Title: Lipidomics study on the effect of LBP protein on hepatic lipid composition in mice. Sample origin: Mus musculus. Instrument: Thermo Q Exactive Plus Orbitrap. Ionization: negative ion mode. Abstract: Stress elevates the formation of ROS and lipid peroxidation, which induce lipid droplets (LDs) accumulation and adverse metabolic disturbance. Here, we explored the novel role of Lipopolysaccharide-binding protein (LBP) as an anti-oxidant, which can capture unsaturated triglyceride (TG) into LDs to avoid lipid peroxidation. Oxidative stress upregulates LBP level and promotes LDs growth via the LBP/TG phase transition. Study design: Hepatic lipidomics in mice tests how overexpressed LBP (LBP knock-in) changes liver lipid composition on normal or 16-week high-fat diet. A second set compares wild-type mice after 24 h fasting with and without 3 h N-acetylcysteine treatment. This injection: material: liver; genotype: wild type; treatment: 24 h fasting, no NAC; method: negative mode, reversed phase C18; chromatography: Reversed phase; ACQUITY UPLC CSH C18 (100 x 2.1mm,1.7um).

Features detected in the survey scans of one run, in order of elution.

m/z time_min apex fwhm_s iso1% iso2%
200.858 0.64 4.6e6 27 - -
258.901 0.64 1.8e6 26 - -
201.858 0.64 1.2e6 26 - -
417.876 0.66 1.4e6 22 42 13
321.814 0.91 1.1e6 5 - -
319.817 0.93 1.1e6 5 - -
403.904 0.96 4.8e6 4 - -
512.269 0.96 3.9e6 8 30 -
367.927 0.96 3.2e6 4 - -
306.058 0.96 1.8e6 6 9 -
271.004 0.96 1.0e6 6 - -
279.039 0.98 2.1e7 6 10 33
357.055 0.98 1.6e7 5 11 -
514.284 0.98 1.3e7 8 30 3
250.951 0.98 1.3e7 5 - -
267.073 0.98 6.9e6 9 11 1
403.045 0.98 5.3e6 5 21 4
342.987 0.98 2.3e6 6 18 -
283.068 0.98 2.0e6 8 13 -
215.032 0.98 1.9e6 6 - -
404.966 0.98 1.8e6 5 - -
406.963 0.98 1.8e6 5 - -
256.049 0.98 1.5e6 8 9 24
251.951 0.98 1.4e6 5 - -
265.019 0.98 1.4e6 5 8 -
256.059 0.98 1.1e6 6 - -
243.062 1.00 2.6e7 8 10 1
368.077 1.00 9.2e6 6 12 4
325.041 1.00 1.2e6 5 - -
395.096 1.00 1.1e6 5 - -
289.068 1.02 5.3e6 8 10 2
498.290 1.02 2.0e6 9 26 -
367.105 1.02 1.7e6 6 14 -
279.089 1.02 1.7e6 5 - -
450.192 1.04 1.8e6 8 22 -
484.176 1.04 1.0e6 8 22 -
362.208 1.06 1.1e6 8 20 -
533.312 1.11 2.3e6 11 32 6
405.265 1.13 2.1e6 11 26 -
453.286 1.15 8.1e6 12 28 5
